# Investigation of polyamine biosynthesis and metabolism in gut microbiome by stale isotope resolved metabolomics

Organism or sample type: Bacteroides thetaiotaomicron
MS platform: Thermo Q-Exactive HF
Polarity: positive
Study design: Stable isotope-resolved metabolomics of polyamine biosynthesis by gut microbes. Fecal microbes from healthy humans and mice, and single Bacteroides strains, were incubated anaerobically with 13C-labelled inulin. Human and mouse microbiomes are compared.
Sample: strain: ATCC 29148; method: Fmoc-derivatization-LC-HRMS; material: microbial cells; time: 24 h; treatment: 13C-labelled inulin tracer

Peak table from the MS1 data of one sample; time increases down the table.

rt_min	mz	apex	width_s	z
9.38	179.2512	7.8e5	6	-
9.39	121.0701	5.5e6	11	-
9.39	121.0691	4.6e6	12	-
9.39	123.0717	3.8e6	10	-
9.39	132.0809	3.3e6	8	-
9.39	179.0931	2.9e6	13	-
9.39	121.0716	2.4e6	11	-
9.39	405.2172	2.1e6	11	-
9.39	121.1408	2.1e6	9	-
9.39	77.0394	1.9e6	7	-
9.39	443.1597	1.9e6	10	-
9.39	102.0468	1.6e6	11	-
9.39	120.9727	1.4e6	10	-
9.39	176.0623	1.2e6	11	-
9.39	659.7184	1.1e6	14	-
9.39	161.0502	8.1e5	5	-
9.39	183.0803	7.2e5	8	-
9.39	224.0704	1.5e6	8	-
9.39	951.8645	1.5e6	15	-
9.39	299.1430	1.5e6	8	-
9.39	178.3936	1.3e6	7	-
9.39	424.6200	1.3e6	6	-
9.39	120.6802	1.2e6	8	-
9.39	121.4516	1.2e6	7	-
9.39	626.2160	1.1e6	14	-
9.39	117.0576	9.4e5	9	-
9.39	129.0917	9.1e5	12	-
9.39	240.0518	9.0e5	11	-
9.39	179.7815	8.6e5	10	-
9.39	382.1559	8.5e5	5	-
9.39	124.0751	7.7e5	5	-
9.40	79.9235	4.8e6	9	-
9.40	80.0334	3.6e6	9	-
9.40	246.1153	3.4e6	8	-
9.40	556.2226	3.4e6	8	1
9.40	872.7973	3.2e6	12	-
9.40	209.0641	3.2e6	17	-
9.40	80.0350	2.4e6	10	-
9.40	466.1242	1.6e6	10	-
9.40	425.1496	1.6e6	7	-
9.40	160.0951	1.3e6	9	-
9.40	459.2279	1.2e6	7	-
9.40	223.1076	9.8e5	11	-
9.40	80.1451	9.8e5	10	-
9.40	342.1486	9.5e5	10	-
9.40	179.8285	7.3e5	5	-
9.40	403.2324	7.2e5	12	-
9.41	79.9220	7.1e6	9	-
9.41	427.1378	4.9e6	8	-
9.41	95.0496	2.0e6	4	-
9.41	427.1209	2.0e6	9	-
9.41	445.1952	1.8e6	14	-
9.41	731.2974	1.5e6	12	-
9.41	245.1074	1.5e6	10	-
9.41	183.0783	1.3e6	12	-
9.41	891.2693	1.2e6	14	1
9.41	918.8632	1.2e6	11	-
9.41	659.2175	1.2e6	14	-
9.41	786.3159	1.1e6	9	-
9.41	120.0237	1.0e6	7	-
9.41	80.1463	9.2e5	10	-
9.41	437.2077	9.0e5	5	-
9.41	406.2206	7.7e5	8	-
9.42	138.0914	4.7e6	14	-
9.42	114.0916	2.3e6	85	-
9.42	79.0185	2.1e6	4	-
9.42	229.1546	1.2e6	12	-
9.42	962.9698	1.1e6	10	-
9.42	439.1660	1.0e6	7	-
9.42	451.2039	9.0e5	8	-
9.43	177.0700	1.8e6	10	-
9.43	721.2794	9.0e5	6	-
9.43	209.5654	8.2e5	7	-
9.44	121.1569	1.1e6	10	-
9.44	108.5368	9.4e5	4	-
9.44	368.2052	7.1e5	8	-
9.45	747.2736	1.4e6	13	-
9.45	210.0213	7.8e5	10	-
9.45	100.0780	7.2e5	5	-
9.46	772.7906	2.4e6	14	-
9.46	444.1116	1.9e6	18	-
9.46	567.1968	1.8e6	15	-
9.46	917.8599	1.4e6	7	2
9.46	326.1749	1.3e6	9	-
9.46	741.2927	1.2e6	11	-
9.47	805.2906	2.2e6	17	-
9.47	387.1189	2.0e6	13	-
9.47	377.1858	1.8e6	13	-
9.47	489.1789	1.6e6	14	-
9.47	121.0731	1.5e6	10	-
9.47	507.1892	1.5e6	6	-
9.47	447.1913	1.3e6	6	-
9.47	455.3521	1.2e6	12	-
9.47	179.0974	1.1e6	2	-
9.47	476.2184	1.1e6	4	-
9.47	583.2619	1.0e6	3	-
9.47	489.2371	9.4e5	8	-
9.47	111.5409	7.4e5	9	-
9.48	467.2542	4.6e6	7	1
9.48	746.7722	2.3e6	12	1
9.48	469.2607	1.8e6	5	-
9.48	230.0919	1.3e6	18	-
9.48	593.2146	1.3e6	10	-
9.48	337.1070	1.2e6	9	-
9.48	438.1495	7.5e5	11	-
9.49	738.2844	5.2e6	14	2
9.49	305.1284	2.9e6	8	1
9.49	91.0280	1.0e6	3	-
9.49	221.0733	9.3e5	14	-
9.49	261.1387	7.2e5	8	-
9.50	739.7892	1.5e6	16	-
9.50	418.2180	7.1e5	6	-
9.51	771.7876	3.7e6	16	2
9.51	746.2709	1.9e6	15	-
9.51	199.5569	1.9e6	10	2
9.51	159.0289	1.3e6	8	-
9.51	773.2925	1.1e6	4	-
9.51	497.2434	9.5e5	8	-
9.52	304.8679	1.6e6	3	-
9.52	84.9603	8.3e5	14	-
9.52	141.9587	8.0e5	9	-
9.53	730.2952	1.3e6	16	2
9.53	387.6207	1.3e6	12	2
9.53	951.3629	9.0e5	10	-
9.54	388.2017	5.1e6	16	1
9.54	352.3209	1.8e6	13	1
9.54	417.1788	1.1e6	9	-
9.54	467.2176	7.6e5	7	-
9.55	592.2116	3.3e6	18	-
9.55	550.2912	2.5e6	14	-
9.55	88.0237	1.4e6	8	-
9.55	481.0842	9.4e5	14	-
9.55	604.2411	7.6e5	4	-
9.55	413.6387	7.2e5	9	-
9.57	118.0865	4.8e6	7	-
9.57	566.6951	2.4e6	10	1
9.57	228.0562	2.0e6	12	-
9.57	174.0762	1.4e6	10	-
9.57	182.9852	1.3e6	16	-
9.57	369.1810	1.2e6	8	1
9.57	143.9969	1.1e6	43	-
9.57	185.0235	8.7e5	12	-
9.57	212.0813	7.5e5	8	-
9.57	219.1744	7.3e5	10	-
9.57	375.1400	7.2e5	7	-
9.58	207.5430	4.9e6	22	2
9.58	389.1837	1.1e6	13	-
9.58	392.3133	8.5e5	8	-
9.60	390.1100	9.5e5	9	-
9.61	374.1363	2.5e6	8	-
9.61	352.1543	2.2e6	11	1
9.61	572.2733	2.0e6	11	1
9.61	399.1703	1.2e6	8	-
9.61	785.7852	1.1e6	3	-
9.61	375.1677	8.9e5	11	-
9.61	551.2946	8.2e5	16	-
9.61	139.0179	7.9e5	8	-
9.61	319.1042	7.1e5	10	-
9.62	98.5125	5.1e6	16	-
9.62	752.2830	1.5e6	3	2
9.62	785.2531	9.5e5	4	-
9.63	572.7067	1.8e6	5	2
9.63	606.2089	8.2e5	3	2
9.63	333.1198	7.3e5	5	2
9.64	766.2792	1.6e6	4	2
9.64	799.7821	1.2e6	5	2
9.64	425.1054	1.1e6	8	-
9.64	350.1498	7.1e5	8	-
9.64	393.1302	5.7e6	6	2
9.64	587.2054	2.1e6	7	2
9.64	426.6336	1.1e6	5	-
9.64	833.2852	9.8e5	10	-
9.64	852.2585	7.2e5	11	-
9.65	90.0555	3.3e6	8	-
9.65	304.8754	1.5e6	6	-
9.65	268.1332	8.1e5	11	-
9.65	88.0235	7.8e5	3	-
9.66	77.0395	1.0e6	7	-
9.66	557.2138	8.6e5	8	-
9.67	586.7038	2.6e6	10	1
9.67	138.0914	1.6e6	8	-
9.67	620.7082	9.9e5	13	-
9.68	120.0856	1.5e6	3	-
9.68	221.5406	1.4e6	4	-
9.68	833.7868	1.3e6	6	2
9.68	408.1446	9.9e5	12	-
9.69	166.0946	2.8e6	10	-
9.69	814.2871	2.7e6	10	1
9.69	780.2766	2.7e6	13	2
9.69	179.0945	2.3e6	8	-
9.69	166.0770	2.2e6	7	-
9.69	120.0757	1.7e6	7	-
9.69	179.0987	1.2e6	6	-
9.70	179.0821	7.0e6	17	-
9.70	777.3101	3.6e6	7	-
9.70	179.0763	2.3e6	8	-
9.70	83.0326	8.8e5	9	-
9.70	621.2100	7.0e5	8	-
9.71	345.1679	6.4e6	10	1
9.71	780.4465	1.9e6	9	-
